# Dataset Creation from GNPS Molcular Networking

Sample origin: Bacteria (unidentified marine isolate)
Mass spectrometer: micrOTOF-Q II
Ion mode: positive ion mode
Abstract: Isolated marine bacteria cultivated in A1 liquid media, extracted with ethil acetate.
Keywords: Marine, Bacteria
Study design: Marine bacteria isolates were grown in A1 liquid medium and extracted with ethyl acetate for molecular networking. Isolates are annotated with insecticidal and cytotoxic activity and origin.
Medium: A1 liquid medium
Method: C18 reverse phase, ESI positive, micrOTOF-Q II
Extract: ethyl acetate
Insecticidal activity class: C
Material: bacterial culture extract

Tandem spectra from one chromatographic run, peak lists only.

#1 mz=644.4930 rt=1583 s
133.085 [79] | 315.151 [46] | 316.199 [48] | 343.130 [46]
353.226 [46] | 459.277 [999] | 460.287 [206] | 461.290 [46]
627.463 [60] | 644.493 [634]

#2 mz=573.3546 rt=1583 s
103.045 [53] | 105.069 [999] | 106.075 [100] | 131.076 [44]
302.146 [46] | 329.182 [77] | 385.214 [110] | 477.281 [42]
570.459 [54] | 571.481 [51]

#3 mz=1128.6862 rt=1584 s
105.066 [499] | 106.070 [80] | 133.080 [144] | 270.038 [90]
329.189 [238] | 343.139 [163] | 354.188 [74] | 355.203 [60]
359.091 [101] | 373.211 [75] | 423.305 [73] | 1125.541 [70]
1126.557 [86] | 1128.684 [999]

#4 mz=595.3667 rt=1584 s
103.048 [46] | 105.068 [999] | 106.070 [100] | 251.116 [52]
301.141 [171] | 302.140 [56] | 315.154 [157] | 316.164 [55]
353.202 [42] | 593.445 [736]

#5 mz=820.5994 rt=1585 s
133.082 [40] | 309.193 [27] | 311.193 [24] | 397.247 [25]
421.298 [30] | 423.312 [66] | 442.302 [28] | 635.377 [28]
636.392 [33] | 803.575 [109] | 804.577 [210] | 805.567 [60]
806.581 [30] | 820.596 [999]

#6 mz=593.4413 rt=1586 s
105.069 [250] | 131.089 [11] | 251.114 [24] | 252.122 [13]
301.142 [79] | 302.138 [18] | 315.153 [143] | 316.161 [24]
317.164 [17] | 320.187 [15] | 343.125 [12] | 590.424 [19]
591.422 [23] | 593.445 [999]

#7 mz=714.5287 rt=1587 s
115.074 [114] | 117.094 [74] | 281.160 [74] | 309.213 [53]
316.113 [94] | 325.188 [94] | 423.319 [68] | 483.340 [54]
523.468 [88] | 524.462 [112] | 697.508 [73] | 698.511 [123]
712.454 [164] | 714.534 [999]

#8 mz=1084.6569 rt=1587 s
105.072 [435] | 106.071 [45] | 131.076 [45] | 133.083 [105]
252.135 [30] | 327.181 [58] | 329.189 [209] | 343.121 [51]
353.178 [26] | 386.150 [25] | 477.286 [24] | 1067.620 [22]
1069.805 [22] | 1084.658 [999]

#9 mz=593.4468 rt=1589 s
95.082 [6] | 105.070 [41] | 120.063 [6] | 168.071 [22]
209.109 [9] | 251.119 [27] | 252.131 [22] | 301.139 [17]
302.133 [13] | 315.160 [17] | 316.155 [10] | 591.401 [17]
591.565 [7] | 593.447 [999]

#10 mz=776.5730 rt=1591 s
117.087 [12] | 133.084 [26] | 301.274 [20] | 309.190 [14]
353.213 [10] | 485.308 [11] | 591.355 [20] | 759.547 [244]
760.547 [119] | 761.549 [33] | 776.571 [999]

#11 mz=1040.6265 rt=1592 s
105.070 [557] | 133.086 [53] | 269.157 [30] | 327.163 [50]
329.186 [180] | 330.195 [79] | 373.210 [37] | 423.302 [26]
449.122 [25] | 511.035 [26] | 814.482 [43] | 1023.601 [27]
1024.594 [24] | 1040.632 [999]

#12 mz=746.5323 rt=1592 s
103.034 [542] | 117.087 [232] | 294.176 [219] | 301.281 [291]
315.294 [385] | 327.206 [288] | 423.300 [476] | 448.205 [222]
556.405 [429] | 685.498 [257] | 729.532 [999] | 730.519 [648]
743.623 [432] | 744.588 [783]

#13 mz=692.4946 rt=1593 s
293.202 [49] | 305.261 [91] | 309.198 [52] | 316.119 [55]
337.224 [48] | 343.135 [46] | 349.261 [41] | 353.210 [48]
379.296 [44] | 393.301 [59] | 675.470 [295] | 676.470 [206]
690.500 [109] | 692.500 [999]

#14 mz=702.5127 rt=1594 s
103.033 [78] | 105.065 [57] | 315.282 [37] | 343.137 [58]
385.219 [37] | 402.282 [36] | 412.249 [44] | 415.318 [55]
503.308 [48] | 563.496 [46] | 665.246 [41] | 685.499 [233]
686.506 [112] | 702.522 [999]

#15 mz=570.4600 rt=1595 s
105.066 [470] | 133.092 [138] | 270.036 [242] | 279.152 [146]
315.291 [164] | 327.199 [281] | 329.205 [148] | 343.140 [151]
371.227 [552] | 553.433 [999] | 554.425 [296] | 567.376 [143]
568.395 [142] | 568.532 [137]

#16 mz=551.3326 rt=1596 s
105.068 [999] | 106.077 [55] | 281.132 [44] | 329.192 [106]
343.129 [87] | 373.214 [58] | 537.390 [40] | 549.405 [64]

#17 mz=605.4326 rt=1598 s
98.092 [42] | 573.406 [999] | 574.407 [380] | 575.412 [72]
587.415 [45] | 605.431 [310]

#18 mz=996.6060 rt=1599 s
105.068 [896] | 106.077 [79] | 107.073 [87] | 132.082 [49]
133.092 [99] | 251.146 [56] | 329.184 [178] | 330.202 [129]
373.220 [115] | 551.366 [257] | 979.585 [95] | 980.594 [188]
981.569 [81] | 996.611 [999]

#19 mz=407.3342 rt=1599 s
96.039 [661] | 101.078 [845] | 105.084 [615] | 107.083 [553]
273.109 [569] | 273.250 [615] | 322.166 [584] | 345.291 [753]
367.402 [722] | 370.283 [999] | 371.221 [691] | 372.291 [753]
376.381 [676] | 405.419 [722]

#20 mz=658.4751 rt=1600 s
103.040 [243] | 107.086 [120] | 117.087 [187] | 301.272 [202]
309.191 [165] | 323.158 [127] | 343.131 [461] | 411.249 [121]
445.380 [142] | 459.282 [241] | 539.403 [131] | 640.510 [122]
641.468 [999] | 642.462 [342]

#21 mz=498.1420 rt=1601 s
130.036 [22] | 311.261 [140] | 340.317 [22] | 343.137 [39]
353.098 [24] | 378.095 [55] | 379.114 [88] | 380.123 [172]
381.116 [89] | 395.109 [49] | 437.112 [41] | 438.125 [396]
439.124 [141] | 498.147 [999]

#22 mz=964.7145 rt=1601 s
195.008 [242] | 312.277 [247] | 313.139 [242] | 374.215 [262]
405.098 [292] | 423.311 [326] | 465.339 [252] | 483.271 [247]
501.375 [252] | 563.492 [237] | 601.021 [247] | 646.435 [237]
948.707 [564] | 964.717 [999]

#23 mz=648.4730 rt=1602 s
133.083 [100] | 279.164 [57] | 327.157 [51] | 343.146 [91]
349.279 [125] | 371.223 [49] | 393.303 [70] | 405.264 [54]
491.285 [61] | 631.440 [590] | 632.455 [146] | 645.425 [79]
646.456 [59] | 648.468 [999]

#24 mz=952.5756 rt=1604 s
105.068 [999] | 106.068 [226] | 284.182 [91] | 329.210 [149]
330.203 [93] | 353.212 [106] | 459.283 [88] | 518.254 [97]
569.871 [102] | 668.084 [100] | 797.479 [91] | 936.568 [224]
937.561 [160] | 952.584 [233]

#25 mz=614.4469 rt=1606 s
103.039 [927] | 105.070 [121] | 133.085 [179] | 301.271 [198]
310.195 [135] | 315.279 [164] | 345.308 [117] | 383.227 [199]
415.247 [187] | 429.223 [229] | 553.434 [137] | 597.442 [999]
598.445 [573] | 612.527 [247]

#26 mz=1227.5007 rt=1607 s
155.074 [37] | 425.230 [21] | 539.206 [38] | 625.264 [35]
711.294 [19] | 795.478 [26] | 797.297 [23] | 970.373 [21]
1056.426 [20] | 1223.534 [39] | 1224.581 [89] | 1225.579 [35]
1225.767 [24] | 1227.506 [999]

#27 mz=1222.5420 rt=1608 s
155.069 [294] | 156.073 [53] | 327.146 [308] | 345.156 [172]
413.186 [68] | 434.324 [28] | 499.219 [40] | 625.223 [28]
711.285 [60] | 712.300 [35] | 795.486 [34] | 796.460 [30]
1206.554 [32] | 1222.546 [999]

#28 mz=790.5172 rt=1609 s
325.122 [145] | 357.120 [76] | 395.370 [195] | 396.383 [94]
413.378 [999] | 414.375 [350] | 415.387 [169] | 423.301 [108]
431.383 [319] | 432.387 [117] | 436.275 [116] | 488.198 [77]
543.432 [83] | 576.422 [92]

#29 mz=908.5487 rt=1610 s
105.072 [999] | 106.075 [450] | 349.302 [343] | 353.140 [473]
413.213 [328] | 423.228 [328] | 423.309 [343] | 461.309 [320]
699.340 [343] | 716.646 [381] | 788.473 [336] | 869.199 [328]
892.532 [442] | 893.523 [823]

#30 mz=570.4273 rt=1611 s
103.039 [462] | 117.093 [123] | 270.040 [96] | 301.140 [75]
301.267 [109] | 339.216 [141] | 341.187 [98] | 371.224 [431]
385.209 [196] | 509.404 [100] | 553.420 [956] | 554.418 [241]
555.426 [78] | 570.428 [999]

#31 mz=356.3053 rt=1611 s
92.067 [236] | 93.089 [133] | 95.080 [130] | 100.071 [123]
146.067 [120] | 160.084 [199] | 170.071 [135] | 174.041 [108]
310.241 [223] | 321.279 [113] | 338.301 [999] | 339.317 [358]
354.276 [137] | 354.406 [250]

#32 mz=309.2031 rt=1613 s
99.023 [76] | 127.075 [62] | 135.040 [81] | 257.212 [67]
267.027 [51] | 267.168 [101] | 275.224 [81] | 277.184 [96]
288.877 [22] | 291.273 [76] | 292.212 [87] | 293.227 [63]
307.063 [14] | 309.205 [999]

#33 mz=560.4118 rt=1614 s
105.066 [103] | 133.082 [113] | 291.223 [77] | 305.247 [445]
313.202 [88] | 315.171 [99] | 349.278 [241] | 403.234 [489]
404.234 [186] | 423.304 [75] | 543.388 [999] | 544.390 [267]
558.324 [86] | 560.413 [401]

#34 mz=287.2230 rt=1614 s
93.066 [729] | 95.083 [599] | 106.079 [410] | 107.079 [480]
115.077 [430] | 119.084 [340] | 124.082 [370] | 129.046 [380]
131.086 [410] | 139.110 [629] | 203.123 [549] | 285.208 [380]
285.338 [999] | 287.223 [440]

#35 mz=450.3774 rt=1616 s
101.065 [60] | 108.076 [68] | 111.096 [63] | 121.061 [63]
135.109 [55] | 145.120 [999] | 281.164 [185] | 289.243 [143]
360.067 [56] | 370.275 [67] | 405.127 [62] | 413.341 [72]
433.345 [94] | 448.252 [98]

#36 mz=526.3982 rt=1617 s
103.041 [589] | 133.082 [74] | 283.174 [99] | 295.173 [123]
301.275 [252] | 315.285 [163] | 316.294 [81] | 327.208 [494]
341.182 [339] | 357.150 [85] | 489.412 [76] | 509.393 [999]
510.392 [283] | 524.524 [113]

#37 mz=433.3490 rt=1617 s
96.082 [288] | 105.069 [282] | 107.093 [362] | 112.079 [329]
263.228 [429] | 304.201 [449] | 335.271 [463] | 367.310 [389]
399.263 [423] | 414.312 [999] | 415.237 [831] | 431.074 [315]
431.227 [329] | 431.349 [657]

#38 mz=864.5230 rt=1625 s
105.069 [999] | 106.073 [191] | 265.167 [77] | 302.106 [127]
330.190 [210] | 339.261 [74] | 353.231 [76] | 425.196 [118]
452.436 [92] | 465.332 [84] | 640.372 [98] | 743.500 [74]
848.512 [197] | 849.529 [121]

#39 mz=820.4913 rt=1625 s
105.069 [999] | 329.174 [264] | 361.139 [156] | 403.229 [444]
404.223 [116] | 421.326 [189] | 422.348 [131] | 423.301 [619]
425.209 [150] | 611.382 [120] | 699.434 [129] | 700.406 [353]
804.480 [291] | 805.482 [226]

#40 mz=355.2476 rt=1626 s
105.068 [906] | 117.071 [647] | 294.866 [573] | 295.093 [703]
299.181 [703] | 303.260 [740] | 315.180 [555] | 319.282 [999]
320.299 [555] | 321.308 [925] | 324.283 [629] | 325.093 [666]
336.195 [666] | 353.267 [573]

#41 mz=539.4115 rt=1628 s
100.069 [504] | 292.079 [678] | 299.265 [486] | 301.275 [539]
327.192 [773] | 341.172 [530] | 398.357 [738] | 410.283 [460]
425.216 [504] | 426.121 [460] | 501.272 [495] | 524.437 [504]
533.237 [617] | 537.300 [999]

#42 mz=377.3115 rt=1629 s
96.040 [134] | 111.057 [134] | 112.071 [184] | 121.091 [151]
133.090 [178] | 134.092 [161] | 251.058 [168] | 306.116 [144]
341.269 [168] | 353.225 [148] | 363.325 [201] | 375.258 [208]
375.374 [700] | 377.314 [999]

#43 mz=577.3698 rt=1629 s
100.077 [42] | 113.014 [48] | 115.073 [48] | 277.110 [48]
279.257 [42] | 282.204 [46] | 301.146 [46] | 310.306 [59]
503.323 [49] | 535.413 [57] | 560.332 [46] | 574.470 [72]
575.446 [94] | 577.368 [999]

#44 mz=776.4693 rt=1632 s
105.069 [773] | 321.242 [113] | 343.051 [107] | 423.317 [126]
425.208 [211] | 551.301 [269] | 552.322 [191] | 655.380 [258]
656.379 [739] | 759.449 [493] | 760.460 [130] | 761.463 [141]
762.482 [154] | 776.476 [999]

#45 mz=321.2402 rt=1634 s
105.063 [138] | 132.094 [146] | 185.964 [155] | 228.144 [42]
278.011 [71] | 287.305 [155] | 288.784 [25] | 294.217 [146]
301.215 [130] | 305.199 [159] | 319.122 [121] | 319.209 [188]
321.244 [999]

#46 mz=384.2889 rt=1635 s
91.048 [17] | 103.055 [26] | 105.071 [13] | 118.062 [13]
121.064 [21] | 130.067 [154] | 131.066 [21] | 133.094 [15]
158.059 [30] | 295.227 [18] | 353.888 [14] | 367.299 [13]
382.470 [16] | 384.289 [999]

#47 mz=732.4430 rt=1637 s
105.067 [999] | 121.063 [136] | 300.265 [111] | 419.235 [143]
425.224 [81] | 507.294 [384] | 573.354 [81] | 611.355 [704]
612.353 [321] | 635.440 [86] | 715.424 [355] | 716.434 [306]
730.480 [130] | 732.439 [750]

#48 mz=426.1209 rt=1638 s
281.139 [57] | 365.196 [112] | 368.119 [51] | 369.124 [451]
370.124 [121] | 371.125 [43] | 397.113 [259] | 398.123 [198]
407.338 [81] | 408.327 [55] | 423.311 [85] | 424.307 [290]
424.483 [108] | 426.125 [999]

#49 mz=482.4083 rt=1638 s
111.114 [100] | 133.084 [277] | 283.176 [708] | 284.199 [77]
308.299 [116] | 315.285 [146] | 357.262 [88] | 408.320 [67]
423.295 [65] | 461.325 [65] | 465.380 [999] | 466.388 [169]
480.309 [152] | 480.506 [161]

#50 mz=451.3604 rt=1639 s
97.094 [569] | 133.089 [700] | 282.251 [530] | 283.152 [390]
302.152 [420] | 312.134 [559] | 337.126 [440] | 342.103 [410]
370.362 [559] | 371.359 [410] | 417.122 [500] | 417.306 [400]
434.435 [530] | 449.279 [999]

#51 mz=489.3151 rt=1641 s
121.097 [37] | 137.095 [32] | 310.240 [34] | 357.153 [33]
362.129 [34] | 367.245 [39] | 373.113 [36] | 421.290 [39]
425.302 [46] | 471.320 [35] | 472.168 [43] | 475.322 [36]
487.353 [317] | 489.316 [999]

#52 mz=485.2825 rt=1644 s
133.096 [492] | 283.183 [999] | 286.103 [202] | 299.246 [210]
300.049 [206] | 451.351 [233] | 465.388 [465] | 466.362 [576]
467.358 [248] | 467.460 [198] | 470.254 [217] | 470.366 [275]
482.520 [686] | 483.350 [236]

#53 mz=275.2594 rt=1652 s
107.068 [999] | 207.828 [453] | 255.167 [165] | 273.215 [360]

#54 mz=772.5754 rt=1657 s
115.074 [146] | 291.223 [78] | 335.170 [80] | 357.144 [198]
374.307 [94] | 389.300 [84] | 421.317 [78] | 423.298 [307]
483.346 [83] | 603.533 [101] | 755.535 [251] | 756.569 [179]
765.843 [252] | 772.579 [999]

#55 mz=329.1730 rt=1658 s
98.088 [39] | 105.050 [34] | 107.082 [45] | 109.104 [41]
259.081 [46] | 267.063 [42] | 279.204 [34] | 293.216 [47]
303.197 [41] | 310.306 [125] | 311.119 [39] | 311.252 [44]
325.253 [41] | 329.172 [999]

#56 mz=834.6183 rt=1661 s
133.085 [561] | 396.023 [137] | 437.265 [135] | 476.263 [205]
522.263 [732] | 523.267 [575] | 524.275 [236] | 563.259 [171]
635.384 [277] | 636.397 [267] | 637.422 [166] | 644.862 [180]
737.460 [135] | 834.617 [999]

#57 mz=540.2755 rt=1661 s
274.089 [56] | 278.075 [33] | 285.075 [22] | 286.082 [32]
302.086 [184] | 303.086 [72] | 304.096 [28] | 330.077 [94]
522.262 [70] | 523.281 [40] | 537.332 [21] | 538.266 [36]
538.596 [130] | 540.274 [999]

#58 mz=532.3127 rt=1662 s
97.062 [706] | 104.997 [603] | 111.079 [404] | 115.073 [444]
289.013 [476] | 307.254 [563] | 315.166 [523] | 318.194 [428]
329.178 [634] | 357.140 [999] | 392.309 [563] | 498.328 [492]
514.431 [428] | 530.404 [856]

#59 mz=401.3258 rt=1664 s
91.049 [85] | 106.067 [73] | 111.009 [65] | 121.099 [73]
139.119 [64] | 277.218 [921] | 278.215 [255] | 295.224 [999]
296.230 [145] | 347.286 [82] | 365.307 [482] | 366.311 [105]
399.308 [561] | 401.320 [59]

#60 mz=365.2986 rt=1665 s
89.054 [440] | 95.075 [336] | 105.067 [320] | 277.210 [999]
279.284 [384] | 289.255 [344] | 295.228 [911] | 296.252 [576]
307.322 [576] | 308.294 [847] | 345.336 [320] | 348.406 [408]
363.255 [544] | 365.298 [807]

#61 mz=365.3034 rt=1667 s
103.042 [388] | 110.075 [534] | 113.010 [437] | 121.076 [398]
251.103 [553] | 265.195 [427] | 277.214 [999] | 295.121 [475]
295.228 [524] | 296.265 [562] | 325.346 [475] | 348.308 [485]
350.296 [514] | 363.247 [592]

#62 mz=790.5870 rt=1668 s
133.086 [29] | 134.094 [27] | 301.137 [27] | 389.301 [29]
392.234 [32] | 423.302 [243] | 424.324 [45] | 429.264 [138]
591.354 [295] | 592.359 [175] | 593.384 [56] | 773.558 [30]
774.542 [28] | 790.596 [999]

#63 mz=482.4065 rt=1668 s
117.088 [44] | 273.248 [120] | 283.175 [662] | 284.184 [131]
331.289 [60] | 377.332 [49] | 423.303 [56] | 465.379 [507]
466.461 [999] | 467.466 [145] | 480.493 [54]

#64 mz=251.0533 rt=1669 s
77.905 [253] | 95.047 [999] | 101.053 [784] | 105.069 [405]
113.031 [101] | 131.035 [455] | 152.031 [417] | 153.064 [253]

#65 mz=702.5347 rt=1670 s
109.064 [31] | 133.082 [28] | 357.144 [31] | 371.222 [28]
373.129 [127] | 415.252 [31] | 459.281 [35] | 503.305 [664]
504.309 [112] | 563.491 [30] | 685.507 [130] | 686.515 [58]
699.385 [29] | 702.534 [999]

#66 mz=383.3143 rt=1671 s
109.058 [393] | 113.112 [397] | 153.068 [405] | 251.052 [397]
252.049 [999] | 265.221 [280] | 273.032 [970] | 277.214 [405]
278.220 [351] | 295.225 [916] | 331.279 [339] | 349.317 [326]
365.317 [309] | 381.333 [322]

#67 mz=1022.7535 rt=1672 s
99.074 [42] | 115.071 [65] | 117.091 [106] | 135.047 [25]
291.212 [43] | 401.234 [29] | 465.340 [47] | 466.344 [28]
523.379 [29] | 691.294 [41] | 713.510 [36] | 905.867 [27]
1005.732 [61] | 1022.753 [999]

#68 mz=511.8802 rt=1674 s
117.094 [307] | 131.092 [176] | 139.104 [201] | 270.268 [187]
312.301 [240] | 327.200 [173] | 336.412 [173] | 351.139 [194]
409.825 [194] | 428.089 [184] | 461.345 [208] | 468.307 [198]
509.549 [999] | 510.331 [607]

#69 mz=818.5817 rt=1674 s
105.065 [127] | 255.228 [284] | 256.236 [313] | 307.262 [107]
322.214 [107] | 347.295 [109] | 369.253 [120] | 401.329 [298]
485.125 [171] | 682.527 [142] | 802.574 [309] | 803.359 [151]
803.540 [113] | 818.582 [999]

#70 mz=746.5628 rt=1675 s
133.086 [50] | 283.205 [20] | 415.251 [19] | 503.303 [30]
547.330 [428] | 548.342 [129] | 549.327 [20] | 729.534 [43]
730.537 [41] | 744.546 [17] | 746.561 [999]

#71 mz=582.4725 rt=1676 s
102.090 [101] | 103.039 [18] | 123.110 [43] | 283.254 [32]
298.354 [23] | 311.298 [173] | 312.298 [50] | 339.227 [17]
368.350 [408] | 369.354 [75] | 385.207 [96] | 567.453 [30]
580.599 [77] | 582.472 [999]

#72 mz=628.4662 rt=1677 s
103.037 [256] | 343.194 [64] | 385.220 [60] | 411.352 [185]
412.366 [83] | 429.235 [902] | 429.373 [250] | 430.236 [272]
431.236 [103] | 533.364 [57] | 609.455 [125] | 610.473 [55]
626.533 [91] | 628.465 [999]

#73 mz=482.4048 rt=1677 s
117.089 [111] | 133.082 [128] | 273.240 [349] | 283.025 [100]
283.175 [999] | 284.181 [122] | 298.087 [85] | 299.067 [160]
315.285 [118] | 331.283 [88] | 389.324 [116] | 465.374 [516]
466.452 [437] | 467.457 [87]

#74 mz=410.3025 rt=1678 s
105.061 [26] | 116.059 [27] | 130.065 [139] | 131.066 [19]
158.065 [42] | 271.212 [14] | 357.267 [46] | 366.200 [16]
369.144 [23] | 384.305 [21] | 391.294 [15] | 394.322 [15]
407.094 [16] | 410.305 [999]

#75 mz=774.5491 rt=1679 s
100.073 [103] | 113.062 [101] | 116.071 [100] | 255.232 [999]
256.238 [308] | 283.354 [92] | 327.199 [101] | 423.308 [228]
424.511 [98] | 553.066 [101] | 603.534 [184] | 757.532 [812]
758.534 [406] | 759.533 [341]

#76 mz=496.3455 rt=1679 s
103.040 [43] | 130.042 [241] | 131.047 [55] | 283.176 [27]
297.155 [38] | 308.302 [147] | 395.306 [23] | 397.303 [52]
408.319 [23] | 436.323 [329] | 437.325 [181] | 442.334 [22]
479.381 [44] | 496.342 [999]

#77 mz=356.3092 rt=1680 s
100.073 [999] | 101.076 [91]

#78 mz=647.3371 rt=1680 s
105.065 [43] | 130.036 [91] | 335.163 [999] | 336.169 [187]
353.176 [104] | 376.193 [151] | 377.202 [48] | 644.460 [66]
645.479 [74]

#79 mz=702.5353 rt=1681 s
133.086 [36] | 357.145 [36] | 373.124 [81] | 415.254 [42]
503.307 [844] | 504.304 [220] | 505.308 [49] | 685.505 [95]
702.539 [999]

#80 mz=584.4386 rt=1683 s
102.088 [237] | 103.035 [97] | 270.037 [52] | 311.291 [211]
328.322 [57] | 339.200 [69] | 367.192 [55] | 368.354 [485]
369.355 [139] | 370.367 [46] | 385.205 [724] | 386.203 [184]
567.448 [72] | 582.474 [999]

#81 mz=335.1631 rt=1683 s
101.000 [470] | 130.032 [364] | 131.048 [740] | 277.117 [317]
278.229 [482] | 292.097 [317] | 300.310 [259] | 301.290 [999]
316.247 [635] | 319.267 [681] | 320.268 [458]

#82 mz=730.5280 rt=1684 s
255.235 [372] | 256.229 [101] | 280.706 [27] | 299.259 [27]
316.125 [34] | 374.123 [41] | 387.302 [71] | 423.320 [28]
526.258 [28] | 713.503 [257] | 714.500 [175] | 727.440 [31]
728.577 [29] | 730.528 [999]

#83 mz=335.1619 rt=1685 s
76.916 [652] | 104.056 [434] | 109.095 [608] | 110.060 [709]
111.112 [463] | 119.014 [261] | 151.093 [753] | 275.284 [145]
301.298 [376] | 319.277 [999] | 320.086 [492] | 333.284 [420]

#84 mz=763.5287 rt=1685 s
103.044 [467] | 113.059 [628] | 130.044 [519] | 307.269 [410]
316.111 [557] | 336.748 [487] | 357.140 [935] | 479.247 [442]
546.141 [378] | 730.507 [410] | 760.549 [512] | 760.868 [999]
761.581 [743] | 761.861 [980]

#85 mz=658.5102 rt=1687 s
133.086 [60] | 371.225 [50] | 459.281 [999] | 460.292 [165]
461.293 [43] | 641.476 [91] | 658.509 [666]

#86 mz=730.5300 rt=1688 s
133.085 [33] | 255.231 [424] | 256.235 [93] | 257.232 [19]
283.263 [21] | 353.213 [20] | 373.140 [19] | 387.308 [34]
397.246 [21] | 673.176 [22] | 713.491 [265] | 714.512 [110]
727.506 [26] | 730.532 [999]

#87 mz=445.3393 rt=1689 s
291.183 [44] | 331.211 [43] | 365.286 [55] | 397.268 [45]
443.336 [999] | 445.337 [961]

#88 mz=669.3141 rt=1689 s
273.237 [46] | 357.147 [999] | 358.152 [221] | 359.163 [67]
375.149 [51] | 398.183 [72] | 405.326 [48] | 423.343 [109]
463.350 [80] | 655.509 [96]

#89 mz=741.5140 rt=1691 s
91.054 [317] | 265.166 [450] | 303.680 [317] | 307.294 [516]
309.279 [473] | 323.252 [303] | 327.195 [402] | 327.763 [355]
329.292 [483] | 349.771 [644] | 357.147 [365] | 431.274 [355]
739.616 [379] | 741.518 [999]

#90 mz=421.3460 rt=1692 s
105.068 [359] | 110.058 [178] | 114.097 [164] | 115.083 [999]
138.991 [191] | 273.224 [191] | 279.218 [167] | 295.219 [178]
313.271 [432] | 315.090 [223] | 366.300 [327] | 367.307 [299]
387.329 [557] | 405.352 [842]

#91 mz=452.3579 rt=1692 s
103.036 [727] | 107.076 [531] | 119.084 [348] | 121.085 [531]
122.057 [312] | 253.157 [375] | 373.316 [361] | 391.307 [424]
397.319 [535] | 398.307 [334] | 415.320 [999] | 420.312 [361]
435.370 [651] | 450.366 [343]
